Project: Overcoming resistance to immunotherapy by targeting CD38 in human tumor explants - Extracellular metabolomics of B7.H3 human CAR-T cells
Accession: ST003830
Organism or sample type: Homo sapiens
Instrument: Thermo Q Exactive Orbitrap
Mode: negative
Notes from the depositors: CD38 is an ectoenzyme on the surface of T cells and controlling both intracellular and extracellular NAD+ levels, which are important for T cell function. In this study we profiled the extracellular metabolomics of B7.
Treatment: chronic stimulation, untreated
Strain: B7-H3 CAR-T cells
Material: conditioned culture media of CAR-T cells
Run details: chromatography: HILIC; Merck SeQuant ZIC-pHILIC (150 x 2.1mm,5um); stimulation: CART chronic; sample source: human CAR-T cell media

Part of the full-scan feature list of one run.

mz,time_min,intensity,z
304.048,7.75,3.2e5,-
224.002,7.75,2.9e5,-
406.062,7.77,5.7e5,-
194.905,7.79,1.4e6,-
303.035,7.79,1.2e6,-
91.022,7.79,5.8e5,-
272.882,7.79,3.1e5,-
364.000,7.79,2.6e5,-
382.062,7.79,2.5e5,-
195.905,7.79,2.4e5,-
129.019,7.81,2.0e6,-
196.061,7.83,4.9e5,-
402.085,7.83,3.1e5,-
438.984,7.83,3.0e5,-
425.057,7.83,2.8e5,-
170.996,7.85,1.7e6,-
360.011,7.85,6.8e5,-
571.075,7.85,5.6e5,-
360.130,7.85,5.5e5,-
222.098,7.85,3.7e5,-
330.046,7.85,2.9e5,-
71.014,7.87,2.2e6,-
233.030,7.87,2.1e6,1
135.045,7.87,1.5e6,-
322.077,7.87,4.7e5,-
397.042,7.87,3.8e5,-
371.045,7.87,3.8e5,-
394.098,7.87,3.8e5,-
129.019,7.89,2.3e6,-
187.024,7.89,2.1e6,1
439.089,7.89,1.5e6,-
227.078,7.89,7.1e5,-
103.999,7.89,6.6e5,-
573.075,7.89,5.7e5,1
397.115,7.89,4.3e5,-
572.078,7.89,3.7e5,-
283.068,7.89,2.8e5,-
530.168,7.89,2.4e5,-
421.079,7.91,1.1e6,1
448.114,7.91,1.0e6,-
465.105,7.91,4.8e5,-
115.020,7.91,4.2e5,-
438.093,7.91,4.0e5,-
477.203,7.91,2.9e5,-
307.083,7.93,9.7e5,-
135.945,7.93,8.9e5,-
317.051,7.93,8.0e5,-
200.986,7.93,4.1e5,-
480.120,7.93,4.0e5,-
468.103,7.94,2.4e6,-
378.072,7.94,1.5e6,-
278.981,7.94,1.3e6,-
116.928,7.94,7.7e5,-
549.055,7.94,6.8e5,-
349.077,7.94,4.1e5,-
377.072,7.94,3.9e5,-
387.056,7.94,3.9e5,-
234.061,7.94,3.7e5,-
420.082,7.94,3.2e5,-
423.094,7.94,3.1e5,-
88.988,7.94,2.8e5,-
440.093,7.94,2.5e5,-
242.051,7.96,6.5e5,-
397.079,7.96,5.5e5,-
371.083,7.96,5.5e5,-
336.098,7.96,4.6e5,-
206.030,7.96,4.3e5,-
320.079,7.96,3.7e5,-
365.072,7.96,3.6e5,-
172.025,7.96,3.4e5,-
102.019,7.96,3.2e5,-
365.089,7.96,3.1e5,-
444.085,7.96,2.9e5,-
176.020,7.96,2.6e5,-
282.033,7.98,2.7e6,-
129.019,7.98,2.6e6,-
149.045,7.98,1.5e6,-
337.094,7.98,1.4e6,1
547.167,7.98,1.2e6,1
262.056,7.98,1.1e6,-
470.082,7.98,1.1e6,-
445.082,7.98,1.0e6,1
235.045,7.98,7.1e5,-
481.117,7.98,6.0e5,-
657.151,7.98,3.6e5,-
393.102,7.98,3.5e5,-
327.038,7.98,3.4e5,-
132.030,7.98,3.2e5,-
342.104,7.98,3.0e5,-
659.130,7.98,2.9e5,-
306.087,7.98,2.7e5,-
531.127,7.98,2.7e5,-
425.110,7.98,2.7e5,-
394.079,8.00,2.2e6,1
471.078,8.00,2.0e6,1
218.030,8.00,1.6e6,-
162.040,8.00,1.6e6,-
293.051,8.00,1.4e6,-
463.092,8.00,1.2e6,1
393.083,8.00,8.2e5,-
403.060,8.00,7.8e5,-
350.089,8.00,6.0e5,1
91.778,8.00,5.0e5,-
257.030,8.00,4.2e5,-
462.095,8.00,4.0e5,-
137.940,8.00,3.7e5,-
476.869,8.00,3.6e5,-
253.092,8.00,3.3e5,-
481.100,8.00,3.3e5,-
72.993,8.00,3.3e5,-
189.051,8.00,3.2e5,-
409.079,8.00,3.2e5,-
122.975,8.00,2.8e5,-
491.084,8.00,2.5e5,-
375.091,8.00,2.4e5,-
153.016,8.02,1.5e6,-
349.094,8.02,8.0e5,-
151.996,8.02,7.5e5,-
95.014,8.02,5.7e5,-
359.119,8.02,5.3e5,-
276.077,8.02,5.1e5,-
546.171,8.02,4.3e5,-
137.024,8.02,2.4e5,-
277.073,8.04,2.0e6,1
269.087,8.04,7.5e5,-
377.088,8.04,6.5e5,-
353.156,8.04,5.5e5,-
129.008,8.04,5.3e5,-
88.040,8.04,4.7e5,-
366.133,8.04,4.0e5,-
102.027,8.04,3.8e5,-
148.991,8.04,3.8e5,-
757.204,8.04,3.5e5,-
121.050,8.04,2.9e5,-
309.063,8.04,2.9e5,-
99.045,8.04,2.9e5,-
367.290,8.04,2.6e5,-
407.082,8.04,2.6e5,-
323.062,8.06,2.7e6,-
378.084,8.06,2.1e6,-
352.105,8.06,2.1e6,1
131.035,8.06,1.8e6,-
85.029,8.06,1.5e6,-
359.042,8.06,1.4e6,1
349.058,8.06,1.3e6,-
364.069,8.06,1.2e6,-
494.103,8.06,1.0e6,-
325.083,8.06,7.8e5,-
347.078,8.06,7.3e5,-
187.041,8.06,6.9e5,-
511.110,8.06,6.5e5,1
164.056,8.06,5.7e5,-
553.160,8.06,5.4e5,-
366.072,8.06,5.4e5,-
395.100,8.06,4.6e5,-
284.039,8.06,2.8e5,-
204.056,8.06,2.7e5,-
95.980,8.08,1.0e6,-
308.098,8.08,8.3e5,-
351.057,8.08,7.9e5,-
277.085,8.08,7.2e5,-
450.104,8.08,6.7e5,1
351.109,8.08,6.2e5,-
97.029,8.08,5.3e5,-
510.130,8.08,4.4e5,-
315.092,8.08,4.3e5,-
131.018,8.08,4.2e5,-
580.130,8.08,4.1e5,-
358.046,8.08,3.6e5,-
331.083,8.08,2.5e5,-
133.014,8.10,2.6e6,-
205.052,8.10,1.1e6,-
406.079,8.10,8.9e5,-
511.127,8.10,5.3e5,-
411.094,8.10,4.6e5,-
284.032,8.10,4.6e5,-
405.083,8.10,4.3e5,-
548.059,8.10,3.8e5,-
171.001,8.10,3.7e5,-
86.025,8.10,2.6e5,-
308.079,8.10,2.5e5,-
148.043,8.12,7.2e5,-
163.112,8.12,4.0e5,-
88.004,8.12,3.5e5,-
146.082,8.12,3.2e5,-
335.078,8.12,3.2e5,-
495.105,8.12,3.0e5,-
361.058,8.14,2.5e6,1
129.019,8.14,2.4e6,-
125.024,8.14,1.4e6,-
492.103,8.14,1.3e6,-
127.999,8.14,1.0e6,-
141.019,8.14,7.4e5,-
321.063,8.14,5.7e5,-
126.998,8.14,4.4e5,-
170.985,8.14,4.4e5,-
127.007,8.14,4.1e5,-
362.089,8.14,3.9e5,-
324.065,8.14,3.7e5,-
447.094,8.14,3.0e5,-
